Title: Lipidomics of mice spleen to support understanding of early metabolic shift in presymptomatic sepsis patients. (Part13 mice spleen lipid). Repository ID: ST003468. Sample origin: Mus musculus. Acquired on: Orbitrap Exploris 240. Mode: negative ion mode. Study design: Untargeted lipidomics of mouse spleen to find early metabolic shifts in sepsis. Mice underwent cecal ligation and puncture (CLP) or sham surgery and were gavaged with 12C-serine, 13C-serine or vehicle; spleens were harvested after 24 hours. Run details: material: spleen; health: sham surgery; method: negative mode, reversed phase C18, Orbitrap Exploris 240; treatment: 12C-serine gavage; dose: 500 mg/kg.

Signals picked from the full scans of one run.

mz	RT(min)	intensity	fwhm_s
784.511	10.20	1.6e5	17
1029.539	10.20	1.3e5	12
847.581	10.20	1.1e5	13
846.481	10.21	1.1e5	18
223.839	10.22	1.1e5	56
261.892	10.23	2.7e5	71
856.606	10.24	5.8e5	19
953.122	10.27	1.4e5	13
1197.032	10.28	1.2e5	7
1198.029	10.30	1.5e5	9
219.892	10.30	1.3e5	37
221.889	10.30	1.3e5	37
1140.155	10.30	1.3e5	11
378.918	10.31	1.1e5	40
1196.030	10.32	1.0e5	10
737.532	10.36	2.3e5	11
774.544	10.36	1.3e5	16
508.876	10.36	9.9e4	41
926.080	10.37	4.2e5	6
916.053	10.37	1.2e5	5
917.185	10.38	4.7e5	7
936.110	10.38	3.3e5	7
986.046	10.38	2.6e5	5
736.528	10.39	4.9e5	11
977.156	10.39	2.2e5	9
996.084	10.39	2.1e5	7
1006.124	10.39	1.8e5	7
935.109	10.39	1.0e5	12
903.152	10.41	3.7e5	7
988.045	10.41	3.3e5	6
818.568	10.41	1.1e5	8
248.900	10.41	1.0e5	41
1085.127	10.42	3.6e5	10
922.079	10.42	2.4e5	8
570.846	10.42	1.1e5	35
932.107	10.43	1.6e5	13
933.108	10.43	1.5e5	10
1068.220	10.44	1.2e5	15
791.143	10.44	1.2e5	8
434.872	10.44	1.2e5	43
1086.129	10.45	3.9e5	10
968.192	10.45	1.6e5	6
890.197	10.45	1.1e5	8
762.567	10.46	3.8e5	8
461.116	10.46	2.4e5	8
1069.217	10.46	2.1e5	13
789.612	10.46	1.7e5	13
789.144	10.46	1.5e5	10
1133.124	10.46	1.3e5	16
887.486	10.46	1.2e5	12
743.183	10.46	9.9e4	6
907.207	10.47	5.3e5	8
1146.199	10.47	3.6e5	10
965.195	10.47	3.0e5	9
727.107	10.47	2.6e5	8
1140.084	10.47	2.0e5	22
1162.429	10.47	1.5e5	10
1027.448	10.47	1.4e5	8
934.105	10.47	1.4e5	12
895.155	10.47	1.4e5	9
892.483	10.47	1.3e5	12
983.206	10.47	1.2e5	5
817.157	10.48	8.0e5	8
1137.246	10.48	2.7e5	12
1033.247	10.48	2.6e5	10
1139.235	10.48	2.5e5	14
728.109	10.48	2.3e5	8
1025.445	10.48	2.1e5	11
966.490	10.48	1.8e5	11
970.500	10.48	1.8e5	14
821.154	10.48	1.6e5	7
955.460	10.48	1.6e5	10
1159.150	10.48	1.3e5	14
729.178	10.48	1.2e5	7
1011.199	10.48	1.1e5	8
824.497	10.49	4.4e5	13
203.074	10.49	2.3e5	11
865.509	10.49	2.2e5	10
826.496	10.49	1.8e5	10
1102.116	10.49	1.7e5	18
803.195	10.49	1.4e5	9
919.495	10.49	1.3e5	10
770.551	10.49	1.3e5	10
914.473	10.49	1.2e5	12
1087.423	10.49	1.1e5	10
240.059	10.50	8.0e5	8
1053.248	10.50	7.4e5	12
1174.152	10.50	3.4e5	12
1141.085	10.50	2.7e5	19
886.481	10.50	2.7e5	13
980.457	10.50	2.3e5	9
829.533	10.50	2.2e5	10
1102.212	10.50	1.6e5	14
1023.205	10.50	1.5e5	13
1095.443	10.50	1.3e5	13
1207.169	10.50	1.3e5	16
1048.444	10.50	1.3e5	12
1110.175	10.50	1.1e5	8
1051.249	10.51	8.3e5	12
902.513	10.51	7.0e5	12
1167.121	10.51	5.8e5	14
225.025	10.51	4.8e5	9
851.511	10.51	3.4e5	10
1032.470	10.51	3.0e5	13
1145.198	10.51	3.0e5	12
1138.243	10.51	2.3e5	13
954.457	10.51	2.1e5	11
1061.231	10.51	1.6e5	6
1059.231	10.51	1.5e5	10
1071.215	10.51	1.4e5	12
971.508	10.51	1.3e5	12
201.071	10.51	1.3e5	14
1151.125	10.51	1.2e5	9
1081.171	10.51	1.2e5	12
900.518	10.51	1.0e5	13
964.483	10.53	8.6e5	12
241.056	10.53	5.5e5	10
203.087	10.53	5.4e5	12
864.506	10.53	3.8e5	12
911.463	10.53	2.8e5	10
880.520	10.53	2.7e5	11
1169.117	10.53	2.3e5	11
1131.116	10.53	2.0e5	18
1148.198	10.53	2.0e5	12
299.044	10.53	2.0e5	8
1141.227	10.53	1.9e5	14
1153.129	10.53	1.7e5	13
1069.144	10.53	1.6e5	13
227.493	10.53	1.5e5	10
970.438	10.53	1.4e5	10
1087.251	10.53	1.2e5	7
1255.185	10.53	1.0e5	10
1253.182	10.53	1.0e5	10
769.548	10.54	8.4e5	10
224.027	10.54	5.5e5	10
1113.147	10.54	3.9e5	7
1026.450	10.54	3.9e5	10
1145.083	10.54	2.8e5	18
1122.178	10.54	2.7e5	3
957.464	10.54	2.0e5	12
953.471	10.54	1.8e5	7
948.507	10.54	1.7e5	11
913.478	10.54	1.5e5	12
804.574	10.54	1.5e5	7
377.272	10.54	1.4e5	9
768.499	10.54	1.3e5	10
956.454	10.54	1.2e5	10
491.359	10.54	1.1e5	13
1101.213	10.55	4.2e5	14
1050.251	10.55	2.0e5	10
825.500	10.55	1.9e5	12
852.514	10.55	1.4e5	12
1166.121	10.56	7.0e5	14
850.500	10.56	3.0e5	10
1112.146	10.56	2.6e5	13
1055.246	10.56	2.5e5	12
1140.228	10.56	2.5e5	14
298.047	10.56	2.3e5	7
1070.217	10.56	2.0e5	11
1182.126	10.56	1.7e5	6
1100.460	10.56	1.5e5	12
1150.123	10.56	1.2e5	19
1164.123	10.57	6.1e5	14
1111.106	10.57	5.0e5	18
1142.084	10.57	3.8e5	19
1168.118	10.57	3.7e5	14
1094.442	10.57	2.4e5	12
912.467	10.57	2.2e5	11
1130.180	10.57	2.1e5	6
928.515	10.57	2.0e5	14
1137.145	10.57	1.9e5	14
1103.118	10.57	1.8e5	17
1122.134	10.57	1.6e5	5
1132.124	10.57	1.6e5	15
918.487	10.57	1.6e5	12
810.525	10.57	1.1e5	8
882.518	10.57	1.1e5	6
872.493	10.57	1.0e5	6
1067.220	10.59	1.5e5	14
953.124	10.59	1.5e5	6
1208.168	10.60	1.5e5	15
595.101	10.61	3.3e5	8
922.512	10.61	1.6e5	9
955.121	10.61	9.9e4	5
1025.168	10.62	3.1e5	7
1129.109	10.62	2.4e5	20
841.615	10.62	2.2e5	11
1028.167	10.62	1.5e5	10
860.540	10.64	2.2e5	9
1112.099	10.64	1.2e5	7
840.612	10.65	4.0e5	12
877.134	10.65	1.0e5	3
893.155	10.70	3.4e5	10
965.195	10.70	2.8e5	13
875.144	10.70	1.4e5	12
584.526	10.71	1.3e5	11
1148.091	10.75	1.0e5	10
1138.064	10.77	1.5e5	9
1136.064	10.77	1.0e5	9
818.592	10.78	1.3e5	21
